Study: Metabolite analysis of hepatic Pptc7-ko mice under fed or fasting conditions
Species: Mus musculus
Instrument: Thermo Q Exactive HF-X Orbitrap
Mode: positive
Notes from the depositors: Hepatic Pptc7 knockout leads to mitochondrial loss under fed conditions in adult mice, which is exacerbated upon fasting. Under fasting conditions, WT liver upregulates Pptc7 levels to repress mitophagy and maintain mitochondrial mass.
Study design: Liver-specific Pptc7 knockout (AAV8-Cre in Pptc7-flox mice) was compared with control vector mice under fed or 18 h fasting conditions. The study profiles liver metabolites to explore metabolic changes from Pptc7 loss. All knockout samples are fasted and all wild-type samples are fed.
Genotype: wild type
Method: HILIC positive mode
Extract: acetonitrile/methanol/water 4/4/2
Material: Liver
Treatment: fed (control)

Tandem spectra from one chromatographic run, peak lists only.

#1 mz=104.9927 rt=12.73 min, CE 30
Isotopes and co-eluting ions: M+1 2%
  m=60.0815 h=61
  m=61.0848 h=100
  m=68.9244 h=26

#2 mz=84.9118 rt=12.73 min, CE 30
  m=84.9119 h=100
  m=85.0766 h=1

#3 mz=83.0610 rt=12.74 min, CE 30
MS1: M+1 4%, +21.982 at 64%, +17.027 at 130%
  m=54.0346 h=1
  m=55.0298 h=2
  m=55.0548 h=1
  m=56.0502 h=6
  m=83.0610 h=100

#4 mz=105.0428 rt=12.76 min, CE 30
  m=60.0815 h=100
  m=61.0849 h=98
  m=103.0544 h=46

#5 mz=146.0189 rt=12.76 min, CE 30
  m=60.0814 h=42
  m=87.0447 h=100
  m=101.0535 h=9
  m=129.0164 h=9

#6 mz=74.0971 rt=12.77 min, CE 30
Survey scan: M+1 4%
  m=56.0502 h=38
  m=57.0342 h=17
  m=58.0659 h=1
  m=59.0737 h=1
  m=70.0658 h=2
  m=74.0971 h=100

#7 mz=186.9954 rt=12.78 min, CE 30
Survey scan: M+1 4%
  m=104.9927 h=100

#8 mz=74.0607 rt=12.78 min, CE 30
  m=56.0503 h=100
  m=57.0343 h=51
  m=58.0659 h=3
  m=59.0737 h=2
  m=70.0658 h=5
  m=74.0607 h=87

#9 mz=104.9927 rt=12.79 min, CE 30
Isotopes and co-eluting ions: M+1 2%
  m=55.1491 h=38
  m=60.0814 h=57
  m=61.0849 h=100
  m=63.6044 h=35
  m=65.1828 h=35
  m=75.8624 h=36
  m=78.5838 h=36
  m=80.4868 h=34
  m=89.4036 h=39
  m=94.2633 h=36

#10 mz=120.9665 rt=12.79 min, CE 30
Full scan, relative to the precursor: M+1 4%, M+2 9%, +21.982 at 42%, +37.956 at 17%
  m=96.0115 h=100

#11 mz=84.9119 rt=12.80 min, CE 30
  m=84.9119 h=100
  m=85.0766 h=1

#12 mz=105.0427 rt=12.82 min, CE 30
  m=60.0815 h=84
  m=61.0786 h=30
  m=61.0848 h=100

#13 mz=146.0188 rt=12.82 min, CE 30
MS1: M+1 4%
  m=60.0815 h=47
  m=77.9377 h=13
  m=87.0448 h=100

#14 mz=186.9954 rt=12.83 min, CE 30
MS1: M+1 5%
  m=104.9927 h=100

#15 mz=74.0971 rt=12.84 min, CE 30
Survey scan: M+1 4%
  m=56.0502 h=39
  m=57.0342 h=18
  m=70.0659 h=2
  m=74.0971 h=100

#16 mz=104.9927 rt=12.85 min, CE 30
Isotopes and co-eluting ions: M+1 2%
  m=60.0815 h=62
  m=61.0849 h=100
  m=62.0571 h=43
  m=91.1151 h=32

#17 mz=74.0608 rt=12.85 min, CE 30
  m=56.0502 h=100
  m=57.0343 h=48
  m=58.0659 h=3
  m=59.0737 h=2
  m=70.0658 h=5
  m=74.0607 h=97

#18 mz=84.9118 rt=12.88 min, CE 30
  m=84.9119 h=100
  m=85.0766 h=1

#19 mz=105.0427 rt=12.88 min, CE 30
  m=60.0815 h=41
  m=61.0848 h=100
  m=103.1409 h=28

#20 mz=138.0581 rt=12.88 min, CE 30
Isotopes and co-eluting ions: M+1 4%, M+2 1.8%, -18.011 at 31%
  m=96.9957 h=34
  m=120.0114 h=11
  m=120.0478 h=100
  m=121.1013 h=21
  m=138.0551 h=22

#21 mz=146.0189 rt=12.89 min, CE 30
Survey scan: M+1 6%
  m=60.0815 h=31
  m=75.9626 h=11
  m=87.0447 h=100
  m=124.1600 h=14
  m=124.8586 h=13

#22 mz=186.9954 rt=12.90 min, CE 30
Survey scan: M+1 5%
  m=104.9928 h=100

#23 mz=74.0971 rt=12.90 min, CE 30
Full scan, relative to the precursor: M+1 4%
  m=56.0503 h=39
  m=57.0343 h=18
  m=70.0658 h=2
  m=74.0971 h=100

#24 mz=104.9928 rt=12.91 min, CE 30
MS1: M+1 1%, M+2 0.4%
  m=60.0815 h=41
  m=61.0849 h=100
  m=82.9457 h=30
  m=85.8875 h=30

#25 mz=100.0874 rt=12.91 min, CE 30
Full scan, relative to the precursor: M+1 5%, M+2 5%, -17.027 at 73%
  m=56.0502 h=11
  m=57.0455 h=4
  m=83.0610 h=100
  m=100.0874 h=48

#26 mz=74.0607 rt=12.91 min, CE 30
  m=56.0502 h=100
  m=57.0342 h=50
  m=70.0658 h=4
  m=74.0607 h=85

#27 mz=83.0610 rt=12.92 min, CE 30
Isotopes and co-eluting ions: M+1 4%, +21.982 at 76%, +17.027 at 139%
  m=54.0345 h=1
  m=55.0298 h=1
  m=55.0550 h=1
  m=56.0502 h=5
  m=83.0610 h=100

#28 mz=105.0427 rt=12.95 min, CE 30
  m=52.9193 h=28
  m=56.0605 h=27
  m=60.0815 h=56
  m=61.0848 h=100
  m=85.8933 h=39
  m=99.9785 h=32

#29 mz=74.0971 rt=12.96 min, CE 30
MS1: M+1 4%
  m=56.0502 h=38
  m=57.0342 h=20
  m=58.0658 h=1
  m=70.0658 h=2
  m=74.0971 h=100

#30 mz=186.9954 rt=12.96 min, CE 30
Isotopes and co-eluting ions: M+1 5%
  m=104.9928 h=100

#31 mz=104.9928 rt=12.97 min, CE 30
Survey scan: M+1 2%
  m=60.0815 h=79
  m=61.0849 h=100
  m=72.9648 h=32

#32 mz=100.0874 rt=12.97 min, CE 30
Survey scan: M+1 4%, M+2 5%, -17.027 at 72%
  m=56.0502 h=10
  m=57.0455 h=3
  m=83.0610 h=100
  m=100.0874 h=47

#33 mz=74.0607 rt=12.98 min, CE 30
  m=56.0502 h=100
  m=57.0342 h=47
  m=58.0658 h=2
  m=59.0737 h=2
  m=70.0658 h=5
  m=74.0607 h=88

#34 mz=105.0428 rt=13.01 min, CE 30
  m=50.0031 h=22
  m=60.0814 h=86
  m=61.0848 h=100

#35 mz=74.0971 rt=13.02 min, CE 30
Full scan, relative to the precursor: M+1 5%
  m=56.0502 h=40
  m=57.0342 h=20
  m=70.0658 h=2
  m=74.0971 h=100

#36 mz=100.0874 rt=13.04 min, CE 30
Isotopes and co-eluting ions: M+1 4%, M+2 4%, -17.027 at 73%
  m=56.0502 h=10
  m=57.0454 h=4
  m=83.0610 h=100
  m=100.0874 h=48

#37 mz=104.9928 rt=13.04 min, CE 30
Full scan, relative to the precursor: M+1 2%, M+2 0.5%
  m=58.3450 h=24
  m=61.0849 h=100
  m=93.3513 h=24
  m=102.5245 h=22

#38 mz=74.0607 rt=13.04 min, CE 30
  m=56.0502 h=100
  m=57.0342 h=51
  m=59.0736 h=2
  m=70.0658 h=6
  m=74.0607 h=81

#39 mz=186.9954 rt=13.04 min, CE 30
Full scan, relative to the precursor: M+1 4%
  m=104.9927 h=100

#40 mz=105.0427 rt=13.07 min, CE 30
  m=56.9661 h=24
  m=58.9209 h=23
  m=59.0694 h=24
  m=60.0815 h=61
  m=61.0849 h=100
  m=64.0516 h=23
  m=64.9319 h=23

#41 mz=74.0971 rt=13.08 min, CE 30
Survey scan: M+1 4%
  m=56.0502 h=38
  m=57.0342 h=19
  m=70.0658 h=2
  m=74.0971 h=100

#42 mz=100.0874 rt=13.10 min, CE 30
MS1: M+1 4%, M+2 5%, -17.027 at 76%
  m=56.0502 h=12
  m=57.0454 h=4
  m=83.0610 h=100
  m=100.0874 h=51

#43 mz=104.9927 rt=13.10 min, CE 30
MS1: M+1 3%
  m=60.0815 h=75
  m=61.0848 h=100

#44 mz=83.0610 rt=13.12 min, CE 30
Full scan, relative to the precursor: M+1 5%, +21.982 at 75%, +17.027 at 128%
  m=54.0345 h=1
  m=55.0298 h=1
  m=55.0549 h=1
  m=56.0502 h=6
  m=83.0610 h=100

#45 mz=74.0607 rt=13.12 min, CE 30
  m=56.0502 h=100
  m=57.0343 h=48
  m=59.0737 h=2
  m=70.0658 h=4
  m=74.0607 h=83

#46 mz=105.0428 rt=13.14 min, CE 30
  m=59.0692 h=28
  m=60.0815 h=58
  m=61.0848 h=100
  m=97.8758 h=30
  m=102.0340 h=26

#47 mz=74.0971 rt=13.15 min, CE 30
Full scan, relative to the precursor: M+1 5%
  m=56.0502 h=38
  m=57.0342 h=19
  m=70.0658 h=2
  m=74.0971 h=100

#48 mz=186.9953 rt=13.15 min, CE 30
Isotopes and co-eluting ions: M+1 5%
  m=104.9928 h=100

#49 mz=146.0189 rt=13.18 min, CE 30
  m=60.0815 h=47
  m=87.0447 h=100

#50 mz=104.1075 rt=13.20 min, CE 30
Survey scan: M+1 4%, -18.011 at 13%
  m=58.0659 h=7
  m=59.0737 h=1
  m=60.0816 h=31
  m=104.1075 h=100

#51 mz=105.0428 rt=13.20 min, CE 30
  m=60.0815 h=56
  m=61.0849 h=100
  m=70.8981 h=32
  m=99.8730 h=32

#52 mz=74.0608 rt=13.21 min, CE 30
  m=56.0502 h=100
  m=57.0342 h=52
  m=58.0659 h=2
  m=70.0658 h=4
  m=74.0607 h=79

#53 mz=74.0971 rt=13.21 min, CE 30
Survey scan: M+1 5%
  m=56.0503 h=40
  m=57.0343 h=20
  m=70.0658 h=2
  m=74.0971 h=100

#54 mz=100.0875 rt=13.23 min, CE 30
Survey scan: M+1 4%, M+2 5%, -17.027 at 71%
  m=56.0503 h=10
  m=57.0455 h=3
  m=83.0611 h=100
  m=100.0875 h=51

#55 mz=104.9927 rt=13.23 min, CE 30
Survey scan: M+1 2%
  m=54.9504 h=32
  m=60.0815 h=86
  m=61.0849 h=100
  m=79.0548 h=32
  m=88.9968 h=28

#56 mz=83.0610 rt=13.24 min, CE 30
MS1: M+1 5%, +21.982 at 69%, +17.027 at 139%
  m=54.0346 h=1
  m=55.0298 h=1
  m=55.0550 h=1
  m=56.0502 h=6
  m=83.0610 h=100

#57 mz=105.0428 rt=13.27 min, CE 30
  m=60.0815 h=63
  m=61.0785 h=31
  m=61.0848 h=100

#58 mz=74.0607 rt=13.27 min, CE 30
  m=56.0503 h=100
  m=57.0343 h=49
  m=58.0659 h=2
  m=70.0658 h=6
  m=74.0608 h=83

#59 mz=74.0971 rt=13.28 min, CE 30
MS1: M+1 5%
  m=56.0502 h=39
  m=57.0343 h=19
  m=59.0737 h=1
  m=70.0659 h=2
  m=74.0971 h=100

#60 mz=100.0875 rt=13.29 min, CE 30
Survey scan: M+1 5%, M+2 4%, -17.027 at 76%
  m=56.0502 h=9
  m=57.0455 h=3
  m=83.0610 h=100
  m=100.0874 h=50
